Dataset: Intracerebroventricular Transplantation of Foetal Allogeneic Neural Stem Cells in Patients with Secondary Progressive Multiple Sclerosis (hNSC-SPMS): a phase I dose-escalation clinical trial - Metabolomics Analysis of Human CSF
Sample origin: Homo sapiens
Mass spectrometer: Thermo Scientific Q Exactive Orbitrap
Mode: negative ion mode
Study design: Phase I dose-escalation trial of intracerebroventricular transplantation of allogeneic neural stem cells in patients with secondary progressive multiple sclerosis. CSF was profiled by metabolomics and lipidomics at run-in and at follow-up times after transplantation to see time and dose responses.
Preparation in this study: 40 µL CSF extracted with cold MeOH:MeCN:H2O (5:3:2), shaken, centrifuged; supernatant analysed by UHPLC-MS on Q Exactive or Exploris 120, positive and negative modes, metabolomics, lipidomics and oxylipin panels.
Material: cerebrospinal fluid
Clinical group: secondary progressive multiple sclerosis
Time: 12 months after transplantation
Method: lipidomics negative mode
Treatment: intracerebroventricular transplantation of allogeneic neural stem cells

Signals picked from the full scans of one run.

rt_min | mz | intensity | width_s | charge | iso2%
1.60 | 320.1978 | 1.1e4 | 4 | - | -
1.60 | 135.0440 | 1.1e4 | 12 | - | -
1.60 | 204.9032 | 8.8e3 | 3 | - | -
1.60 | 237.1241 | 2.1e4 | 17 | - | -
1.60 | 498.0934 | 1.6e4 | 27 | - | -
1.60 | 523.0810 | 1.4e4 | 9 | - | -
1.60 | 218.1292 | 1.3e4 | 10 | - | -
1.60 | 158.0352 | 9.6e3 | 5 | - | -
1.60 | 284.9911 | 9.2e3 | 4 | - | -
1.60 | 301.1768 | 8.3e3 | 3 | - | -
1.61 | 226.0066 | 4.6e4 | 16 | - | -
1.61 | 223.3783 | 2.6e4 | 6 | - | -
1.61 | 237.1360 | 1.2e4 | 15 | - | -
1.61 | 497.1673 | 9.5e3 | 7 | - | -
1.61 | 351.0344 | 8.9e3 | 3 | - | -
1.62 | 197.1539 | 1.1e4 | 4 | - | -
1.62 | 179.0705 | 1.1e4 | 4 | - | -
1.62 | 156.0557 | 7.2e3 | 3 | - | -
1.63 | 307.1916 | 5.5e4 | 4 | 1 | -
1.63 | 274.1566 | 1.5e4 | 13 | - | -
1.63 | 210.1325 | 9.1e3 | 3 | - | -
1.63 | 219.0072 | 2.2e4 | 14 | - | -
1.63 | 187.0869 | 1.9e4 | 38 | - | -
1.63 | 176.9801 | 1.5e4 | 28 | - | -
1.63 | 249.1353 | 1.4e4 | 24 | - | -
1.63 | 278.1880 | 1.4e4 | 8 | - | -
1.63 | 178.0866 | 1.3e4 | 13 | - | -
1.63 | 140.0817 | 1.3e4 | 14 | - | -
1.63 | 214.0981 | 1.1e4 | 3 | - | -
1.63 | 212.1403 | 1.1e4 | 6 | - | -
1.63 | 146.0812 | 1.0e4 | 7 | - | -
1.64 | 168.0017 | 1.0e4 | 2 | - | -
1.65 | 345.0685 | 2.1e4 | 4 | - | -
1.65 | 243.1249 | 1.4e4 | 5 | - | -
1.66 | 289.1670 | 1.1e4 | 2 | - | -
1.66 | 240.1606 | 1.1e4 | 5 | - | -
1.66 | 173.0923 | 1.0e4 | 6 | - | -
1.66 | 243.1352 | 1.0e4 | 6 | - | -
1.66 | 214.1084 | 9.4e3 | 3 | - | -
1.66 | 157.0508 | 8.6e3 | 6 | - | -
1.66 | 261.0989 | 8.3e3 | 5 | - | -
1.66 | 218.0061 | 1.0e5 | 98 | - | -
1.66 | 264.1716 | 1.8e4 | 16 | - | -
1.66 | 303.0226 | 1.4e4 | 7 | - | -
1.66 | 226.1079 | 1.1e4 | 8 | - | -
1.66 | 159.0666 | 1.1e4 | 5 | - | -
1.66 | 134.0347 | 1.0e4 | 3 | - | -
1.66 | 130.0861 | 8.4e3 | 5 | - | -
1.67 | 309.1746 | 2.8e4 | 4 | - | -
1.67 | 367.2128 | 2.6e4 | 5 | - | -
1.67 | 335.0610 | 1.5e4 | 2 | - | -
1.67 | 238.1197 | 1.3e4 | 10 | - | -
1.67 | 282.1826 | 1.1e4 | 3 | - | -
1.67 | 229.1558 | 1.1e4 | 5 | - | -
1.67 | 245.1294 | 8.5e3 | 2 | - | -
1.67 | 191.1071 | 8.4e3 | 5 | - | -
1.67 | 285.1822 | 8.1e3 | 4 | - | -
1.68 | 135.0471 | 8.6e4 | 4 | 1 | -
1.68 | 317.0714 | 8.4e4 | 4 | - | -
1.68 | 316.0571 | 7.6e4 | 7 | - | -
1.68 | 301.0406 | 7.4e4 | 4 | - | -
1.68 | 173.0243 | 7.4e4 | 3 | - | -
1.68 | 159.9445 | 7.0e4 | 4 | - | -
1.68 | 179.9036 | 5.3e4 | 4 | - | -
1.68 | 430.0172 | 3.2e4 | 3 | - | -
1.68 | 351.0519 | 2.3e4 | 4 | - | -
1.68 | 264.9836 | 1.7e4 | 2 | - | -
1.68 | 477.0720 | 1.6e4 | 3 | - | -
1.68 | 292.1671 | 1.5e4 | 7 | - | -
1.68 | 158.8575 | 1.4e4 | 6 | - | -
1.68 | 301.1672 | 1.2e4 | 5 | - | -
1.68 | 229.1439 | 1.1e4 | 5 | - | -
1.68 | 447.0346 | 1.1e4 | 7 | - | -
1.68 | 144.0555 | 9.3e3 | 7 | - | -
1.68 | 317.0544 | 6.0e4 | 6 | - | -
1.68 | 349.0555 | 5.3e4 | 4 | - | -
1.68 | 137.0264 | 2.9e4 | 4 | - | -
1.68 | 253.1555 | 2.0e4 | 26 | - | -
1.68 | 281.0159 | 2.0e4 | 4 | - | -
1.68 | 429.0191 | 1.9e4 | 2 | - | -
1.68 | 316.9789 | 1.5e4 | 8 | - | -
1.68 | 310.1777 | 1.5e4 | 29 | - | -
1.68 | 279.1638 | 1.4e4 | 8 | - | -
1.68 | 182.1177 | 1.4e4 | 16 | - | -
1.68 | 376.0421 | 1.2e4 | 9 | - | -
1.68 | 276.1715 | 1.1e4 | 9 | - | -
1.68 | 178.5018 | 1.0e4 | 3 | - | -
1.68 | 358.9935 | 1.0e4 | 6 | - | -
1.68 | 204.1233 | 9.2e3 | 4 | - | -
1.69 | 260.1407 | 2.0e4 | 25 | - | -
1.69 | 595.1007 | 1.2e4 | 4 | - | -
1.69 | 233.1044 | 1.1e4 | 4 | - | -
1.69 | 222.9354 | 1.1e4 | 8 | - | -
1.69 | 183.1020 | 1.1e4 | 12 | - | -
1.69 | 296.1617 | 1.0e4 | 6 | - | -
1.70 | 332.0521 | 5.8e4 | 6 | - | -
1.70 | 297.5810 | 3.2e4 | 7 | - | -
1.70 | 296.5117 | 2.3e4 | 5 | - | -
1.70 | 280.1666 | 1.8e4 | 19 | - | -
1.70 | 281.1510 | 1.7e4 | 25 | - | -
1.70 | 478.2531 | 1.6e4 | 6 | - | -
1.70 | 278.1510 | 1.4e4 | 12 | - | -
1.70 | 218.0931 | 1.0e4 | 9 | - | -
1.71 | 233.1546 | 6.7e4 | 5 | - | -
1.71 | 143.9903 | 1.2e4 | 22 | - | -
1.71 | 214.0981 | 1.2e4 | 6 | - | -
1.71 | 171.0766 | 1.0e4 | 9 | - | -
1.71 | 240.9681 | 8.9e3 | 4 | - | -
1.71 | 333.0491 | 3.6e4 | 6 | - | -
1.71 | 302.0812 | 2.6e4 | 5 | - | -
1.71 | 508.1216 | 1.3e4 | 14 | - | -
1.71 | 179.0930 | 1.2e4 | 7 | - | -
1.71 | 322.1775 | 1.2e4 | 17 | - | -
1.71 | 237.1608 | 1.1e4 | 10 | - | -
1.71 | 268.1666 | 1.1e4 | 16 | - | -
1.72 | 241.0026 | 1.9e4 | 4 | - | -
1.72 | 353.2004 | 1.9e4 | 5 | - | -
1.72 | 313.1647 | 1.7e4 | 4 | - | -
1.72 | 261.1455 | 1.1e4 | 4 | - | -
1.72 | 168.0769 | 1.0e4 | 13 | - | -
1.72 | 221.0485 | 9.2e3 | 3 | - | -
1.73 | 219.1134 | 2.6e4 | 40 | - | -
1.73 | 317.9767 | 1.6e4 | 18 | - | -
1.73 | 257.2398 | 1.5e4 | 10 | - | -
1.73 | 344.9989 | 1.1e4 | 16 | - | -
1.73 | 184.1084 | 8.4e3 | 3 | - | -
1.73 | 194.9811 | 8.1e3 | 5 | - | -
1.73 | 238.8918 | 1.3e4 | 16 | - | -
1.73 | 200.7268 | 1.2e4 | 3 | - | -
1.73 | 179.0556 | 9.8e3 | 3 | - | -
1.73 | 160.9344 | 8.7e3 | 2 | - | -
1.74 | 222.6791 | 4.6e4 | 2 | - | -
1.74 | 449.1737 | 2.7e4 | 5 | - | -
1.74 | 237.0437 | 1.9e4 | 11 | - | -
1.74 | 208.0972 | 1.3e4 | 11 | - | -
1.74 | 303.0223 | 1.3e4 | 5 | - | -
1.74 | 189.9788 | 1.2e4 | 2 | - | -
1.74 | 134.0599 | 1.0e4 | 5 | - | -
1.75 | 459.2029 | 6.1e4 | 4 | 1 | -
1.75 | 329.0735 | 1.9e4 | 6 | - | -
1.75 | 218.9987 | 1.4e4 | 23 | - | -
1.75 | 132.0442 | 1.4e4 | 28 | - | -
1.75 | 392.0734 | 1.1e4 | 4 | - | -
1.75 | 208.9499 | 1.4e4 | 24 | - | -
1.75 | 318.9944 | 9.1e3 | 4 | - | -
1.76 | 315.0217 | 1.7e4 | 8 | - | -
1.76 | 425.0403 | 1.2e4 | 8 | - | -
1.76 | 221.0664 | 1.0e4 | 3 | - | -
1.76 | 169.0860 | 1.0e4 | 16 | - | -
1.77 | 316.9790 | 1.1e4 | 7 | - | -
1.77 | 245.1403 | 8.7e3 | 4 | - | -
1.77 | 395.2440 | 7.1e4 | 4 | 1 | -
1.77 | 525.2494 | 6.6e4 | 15 | 1 | -
1.77 | 378.9842 | 1.3e4 | 4 | - | -
1.77 | 273.1359 | 1.2e4 | 3 | - | -
1.78 | 583.2568 | 2.9e4 | 6 | - | -
1.78 | 329.0214 | 1.4e4 | 22 | - | -
1.78 | 387.0263 | 1.1e4 | 5 | - | -
1.78 | 188.0097 | 1.0e4 | 3 | - | -
1.78 | 306.1821 | 9.5e3 | 3 | - | -
1.78 | 524.1123 | 8.1e3 | 3 | - | -
1.79 | 286.0647 | 3.4e4 | 6 | - | -
1.79 | 463.0757 | 1.7e4 | 4 | - | -
1.79 | 184.0094 | 1.4e4 | 20 | - | -
1.79 | 192.9580 | 9.6e3 | 5 | - | -
1.79 | 269.2122 | 9.2e4 | 91 | - | -
1.79 | 416.0195 | 4.4e4 | 5 | - | -
1.79 | 168.0187 | 2.9e4 | 6 | - | -
1.79 | 152.9670 | 2.0e4 | 4 | - | -
1.79 | 284.0304 | 2.0e4 | 23 | - | -
1.79 | 169.0160 | 1.8e4 | 16 | - | -
1.79 | 281.1068 | 1.4e4 | 4 | - | -
1.79 | 239.1647 | 1.1e4 | 8 | - | -
1.79 | 185.0816 | 9.2e3 | 3 | - | -
1.79 | 211.1701 | 8.3e3 | 4 | - | -
1.80 | 209.0667 | 5.6e4 | 8 | - | -
1.80 | 177.0770 | 3.7e4 | 6 | - | -
1.80 | 287.0622 | 2.8e4 | 6 | - | -
1.80 | 210.0296 | 1.7e4 | 6 | - | -
1.80 | 243.0601 | 1.3e4 | 8 | - | -
1.80 | 415.0218 | 1.3e4 | 2 | - | -
1.80 | 160.0969 | 1.2e4 | 13 | - | -
1.80 | 238.9573 | 1.2e4 | 3 | - | -
1.80 | 217.0752 | 1.2e4 | 13 | - | -
1.80 | 189.9788 | 1.1e4 | 9 | - | -
1.80 | 135.0441 | 1.0e4 | 7 | - | -
1.80 | 211.0273 | 1.0e4 | 3 | - | -
1.81 | 719.3440 | 1.1e4 | 5 | - | -
1.81 | 242.0386 | 1.1e4 | 3 | - | -
1.81 | 304.9646 | 2.6e4 | 4 | - | -
1.81 | 376.0249 | 1.4e4 | 14 | - | -
1.81 | 451.0406 | 1.4e4 | 4 | - | -
1.81 | 168.1134 | 1.0e4 | 10 | - | -
1.81 | 243.1249 | 1.0e4 | 6 | - | -
1.82 | 377.0039 | 1.0e5 | 5 | 1 | -
1.82 | 248.0798 | 1.4e4 | 2 | - | -
1.82 | 218.0931 | 1.1e4 | 11 | - | -
1.82 | 200.0822 | 1.1e4 | 3 | - | -
1.82 | 324.1933 | 9.8e3 | 5 | - | -
1.83 | 327.1926 | 1.3e4 | 22 | - | -
